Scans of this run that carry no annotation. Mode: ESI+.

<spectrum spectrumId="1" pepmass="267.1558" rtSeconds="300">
<mzs>99.038 125.067 153.096 207.121 207.201 210.114 217.082 241.071 249.169 249.218 250.162 254.147 265.147 267.158</mzs>
<intensities>9.03 7.76 8.56 6.82 5.07 6.66 7.92 5.70 9.19 6.18 8.08 9.19 5.70 100.00</intensities>
</spectrum>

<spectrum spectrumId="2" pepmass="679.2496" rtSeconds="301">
<mzs>336.995 337.029 337.103 338.105 339.106 365.134 366.134 367.142</mzs>
<intensities>3.25 3.28 57.23 10.31 4.22 100.00 14.15 6.88</intensities>
</spectrum>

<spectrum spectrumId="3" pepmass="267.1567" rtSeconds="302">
<mzs>107.082 162.064 171.800 173.128 205.197 238.038 243.065 245.050 247.226 249.142 250.130 251.154 265.185 267.155</mzs>
<intensities>3.99 5.76 1.33 5.54 6.21 5.76 6.21 5.87 5.54 13.42 6.87 6.87 4.54 100.00</intensities>
</spectrum>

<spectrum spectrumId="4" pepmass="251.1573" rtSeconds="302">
<mzs>95.083 111.114 113.051 117.089 165.115 209.101 233.126 235.140 235.856 247.084 248.120</mzs>
<intensities>83.08 23.95 76.03 77.43 88.69 45.06 100.00 56.33 26.75 38.02 68.99</intensities>
</spectrum>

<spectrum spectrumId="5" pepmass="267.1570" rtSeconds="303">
<mzs>142.093 163.105 198.962 203.063 207.097 207.132 225.080 249.109 249.138 251.074 251.204 267.156</mzs>
<intensities>6.65 4.62 7.23 4.91 9.39 11.99 6.36 3.47 2.46 5.92 13.73 100.00</intensities>
</spectrum>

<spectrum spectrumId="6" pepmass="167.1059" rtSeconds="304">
<mzs>109.069 144.002 162.009 167.107</mzs>
<intensities>22.00 20.96 22.68 100.00</intensities>
</spectrum>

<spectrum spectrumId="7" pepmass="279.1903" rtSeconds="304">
<mzs>93.070 138.119 151.129 161.140 163.050 165.130 167.080 171.126 179.172 181.110 221.144 233.092 233.174 244.215 251.119 257.021 262.133 262.158 263.212 277.209 279.190</mzs>
<intensities>18.10 3.75 6.84 8.39 10.82 21.63 8.83 7.06 12.81 10.16 7.95 12.81 7.95 13.24 36.65 13.24 16.11 9.94 15.23 24.06 100.00</intensities>
</spectrum>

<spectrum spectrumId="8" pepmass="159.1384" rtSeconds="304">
<mzs>89.054 97.065 103.066 105.076 117.092 133.994 141.132 159.141</mzs>
<intensities>15.86 11.33 5.99 7.60 10.19 5.34 7.45 100.00</intensities>
</spectrum>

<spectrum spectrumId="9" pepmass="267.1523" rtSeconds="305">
<mzs>95.087 109.101 125.096 141.087 159.104 160.993 207.115 210.151 215.866 216.973 223.181 233.168 243.997 249.168 249.221 250.163 251.153 251.206</mzs>
<intensities>66.67 62.96 53.08 59.25 60.47 80.25 49.38 79.00 100.00 44.42 87.66 62.96 40.72 62.96 48.13 62.96 34.55 59.25</intensities>
</spectrum>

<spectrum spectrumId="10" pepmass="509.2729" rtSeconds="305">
<mzs>97.063 150.105 235.112 249.059 251.116 261.110 286.085 297.147 301.100 305.167 314.181 344.288 348.193 353.182 388.197 461.373 490.146 492.312 507.199 507.231 507.292 509.266</mzs>
<intensities>5.22 4.83 4.73 6.18 5.51 6.67 5.22 5.22 5.99 6.48 5.22 5.99 5.02 5.22 5.51 5.60 4.83 4.83 9.76 7.15 9.66 100.00</intensities>
</spectrum>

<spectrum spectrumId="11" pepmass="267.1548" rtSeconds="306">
<mzs>109.108 123.010 143.110 152.013 169.128 189.168 207.117 209.122 233.158 238.162 249.279 251.156 251.199 251.239 265.242 267.152</mzs>
<intensities>9.50 6.23 5.94 9.94 8.16 6.68 10.09 5.94 6.53 7.42 2.52 10.24 7.12 7.71 8.31 100.00</intensities>
</spectrum>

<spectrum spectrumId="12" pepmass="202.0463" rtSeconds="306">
<mzs>116.968 124.131 169.115</mzs>
<intensities>100.00 88.91 73.62</intensities>
</spectrum>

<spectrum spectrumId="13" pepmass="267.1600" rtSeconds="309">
<mzs>119.090 163.079 181.087 181.126 249.145 251.195 265.181 267.159</mzs>
<intensities>7.88 8.33 6.67 10.76 20.30 7.88 14.39 100.00</intensities>
</spectrum>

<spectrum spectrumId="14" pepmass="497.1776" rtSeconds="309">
<mzs>107.091 131.072 149.069 174.101 233.067 239.176 241.101 261.105 269.141 277.070 278.070 296.206 336.204 337.044 337.103 338.116 375.147 441.346 455.239 463.368 494.313 495.195</mzs>
<intensities>22.18 18.05 18.35 18.35 19.23 18.64 17.46 27.51 31.37 41.71 18.64 26.04 21.00 21.90 100.00 42.90 50.29 20.71 19.23 31.06 17.76 24.55</intensities>
</spectrum>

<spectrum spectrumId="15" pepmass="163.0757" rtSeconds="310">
<mzs>105.036 163.078</mzs>
<intensities>83.94 100.00</intensities>
</spectrum>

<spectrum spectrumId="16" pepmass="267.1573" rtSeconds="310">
<mzs>125.097 155.096 166.079 211.168 215.033 226.994 239.096 249.144 249.224 250.156 251.176 251.205 265.123 267.155</mzs>
<intensities>5.55 6.16 6.32 3.85 7.86 4.93 9.25 13.10 8.17 9.09 3.23 7.55 1.70 100.00</intensities>
</spectrum>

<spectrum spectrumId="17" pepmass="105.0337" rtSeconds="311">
<mzs>105.036 105.069 105.407</mzs>
<intensities>100.00 11.40 3.66</intensities>
</spectrum>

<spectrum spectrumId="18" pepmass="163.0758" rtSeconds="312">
<mzs>105.034 106.031 119.049</mzs>
<intensities>100.00 7.59 20.99</intensities>
</spectrum>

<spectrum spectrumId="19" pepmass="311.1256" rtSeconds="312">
<mzs>113.135 123.033 123.080 131.083 142.935 159.067 165.134 187.140 203.116 215.090 265.214 277.178 277.217 278.102 294.194 294.223 295.152 295.225 309.148 309.199 309.234 311.126</mzs>
<intensities>8.43 8.60 11.47 9.61 7.59 8.43 11.98 8.43 6.74 6.74 8.77 11.13 22.77 7.93 8.94 7.59 8.43 35.74 7.76 15.17 8.94 100.00</intensities>
</spectrum>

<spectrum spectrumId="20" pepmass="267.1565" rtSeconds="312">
<mzs>109.069 137.038 137.095 147.078 171.129 189.073 191.180 197.008 205.205 208.181 209.120 245.111 249.156 267.160</mzs>
<intensities>2.67 6.13 3.73 8.80 4.13 6.93 4.67 6.80 6.53 5.87 7.33 5.73 6.00 100.00</intensities>
</spectrum>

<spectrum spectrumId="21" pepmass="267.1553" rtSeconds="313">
<mzs>100.051 107.041 123.042 123.079 125.099 128.147 149.880 180.053 192.991 205.184 207.172 209.171 213.164 249.105 249.147 249.184 250.986 265.134 265.188 267.154</mzs>
<intensities>6.41 6.17 6.41 6.89 5.68 8.47 2.90 5.20 6.41 4.47 3.27 6.89 7.74 6.65 4.35 5.56 3.75 4.35 6.29 100.00</intensities>
</spectrum>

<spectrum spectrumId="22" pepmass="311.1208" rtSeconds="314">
<mzs>125.085 127.116 132.091 155.103 157.123 168.083 173.109 175.152 179.142 201.151 207.136 211.105 213.159 221.181 235.165 267.197 273.180 277.227 291.189 292.188 295.233 309.160</mzs>
<intensities>34.55 43.64 40.00 38.79 35.76 36.37 100.00 35.76 35.76 38.20 33.93 33.34 31.52 38.79 35.76 31.52 45.46 33.34 49.09 56.97 87.88 50.91</intensities>
</spectrum>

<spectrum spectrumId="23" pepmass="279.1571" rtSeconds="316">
<mzs>107.087 113.071 113.098 121.094 127.157 135.119 141.124 159.103 161.132 169.127 181.121 187.138 205.080 216.132 233.130 234.230 243.216 261.223 263.077 271.181 274.962 277.142</mzs>
<intensities>82.61 62.82 51.17 59.32 39.54 100.00 62.82 41.87 46.53 53.50 75.61 58.16 47.70 91.87 59.32 50.00 89.54 75.61 61.63 55.83 72.09 73.28</intensities>
</spectrum>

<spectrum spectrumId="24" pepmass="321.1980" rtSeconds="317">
<mzs>133.053 165.023 181.081 191.064 254.147 258.142 259.169 267.234 270.183 277.185 279.153 280.164 285.235 302.172 302.246 303.088 303.183 304.180 315.029 319.135 319.203</mzs>
<intensities>55.56 54.43 68.86 28.89 94.41 61.08 53.31 37.76 48.87 34.43 100.00 16.66 31.11 59.99 44.44 28.89 73.33 18.88 64.43 55.56 76.67</intensities>
</spectrum>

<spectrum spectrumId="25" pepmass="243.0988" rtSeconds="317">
<mzs>106.072 182.936 193.161 197.181 198.041 224.155 225.152 225.175 240.204</mzs>
<intensities>87.31 100.00 63.66 92.77 54.56 87.31 87.31 96.38 69.12</intensities>
</spectrum>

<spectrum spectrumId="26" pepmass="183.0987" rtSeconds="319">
<mzs>93.069 95.084 113.964 138.058 155.146 159.955 165.077 165.137 165.168 166.098 183.097</mzs>
<intensities>9.59 7.15 7.48 5.04 9.11 7.48 4.88 9.75 6.34 10.24 100.00</intensities>
</spectrum>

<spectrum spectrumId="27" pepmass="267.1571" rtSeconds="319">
<mzs>95.088 99.082 127.109 138.105 147.088 179.029 195.043 208.101 209.106 215.143 235.105 240.107 249.140 249.206 251.201 265.071 265.170 267.156</mzs>
<intensities>6.25 6.62 5.64 5.88 6.74 8.83 3.92 5.15 2.70 6.13 8.21 7.48 6.25 6.62 5.76 7.97 5.64 100.00</intensities>
</spectrum>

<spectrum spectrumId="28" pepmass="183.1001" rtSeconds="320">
<mzs>123.076 125.064 137.136 159.982 165.086 165.130 166.090 183.096</mzs>
<intensities>15.97 8.17 10.16 9.80 9.44 7.62 9.44 100.00</intensities>
</spectrum>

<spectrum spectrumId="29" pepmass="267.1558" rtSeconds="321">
<mzs>191.180 207.146 231.157 239.141 240.106 248.130 249.149 251.135 251.206 265.143 267.154</mzs>
<intensities>12.93 8.88 7.01 8.41 7.79 7.95 4.36 6.38 13.09 18.23 100.00</intensities>
</spectrum>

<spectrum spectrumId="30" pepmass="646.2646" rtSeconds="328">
<mzs>105.039 149.059 315.122 316.118 331.186 332.144 333.195 335.210 337.105</mzs>
<intensities>5.32 49.76 49.00 9.58 3.77 14.28 3.91 4.02 100.00</intensities>
</spectrum>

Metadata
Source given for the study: environmental samples
Mass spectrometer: maXis
Sample: method: reverse phase C18, positive ESI, maXis II; material: soil swab near human cadaver; setting: semi-arid steppe facility; treatment: cadaver decomposition
Project: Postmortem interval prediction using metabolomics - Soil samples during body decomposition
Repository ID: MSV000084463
